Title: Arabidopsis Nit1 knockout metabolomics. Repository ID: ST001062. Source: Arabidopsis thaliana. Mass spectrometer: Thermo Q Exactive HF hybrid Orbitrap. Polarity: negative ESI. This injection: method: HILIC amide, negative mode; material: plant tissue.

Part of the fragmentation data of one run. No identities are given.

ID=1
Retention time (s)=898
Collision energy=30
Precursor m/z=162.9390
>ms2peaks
61.987, 100.0

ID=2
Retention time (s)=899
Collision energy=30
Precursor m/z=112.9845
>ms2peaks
96.694, 100.0
68.995, 97.2
72.873, 93.8

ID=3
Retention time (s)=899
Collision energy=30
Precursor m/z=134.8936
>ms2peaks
134.894, 100.0
99.925, 1.4

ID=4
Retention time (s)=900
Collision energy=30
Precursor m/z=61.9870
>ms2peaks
61.987, 100.0

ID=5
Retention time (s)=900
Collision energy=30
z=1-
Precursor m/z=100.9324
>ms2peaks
100.932, 100.0
73.028, 2.7
71.102, 1.3

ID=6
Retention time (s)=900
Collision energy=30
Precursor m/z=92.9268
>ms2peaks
92.927, 100.0
55.903, 14.8
81.025, 13.8
67.002, 13.8

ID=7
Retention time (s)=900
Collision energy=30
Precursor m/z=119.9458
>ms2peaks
61.987, 100.0
119.945, 4.5
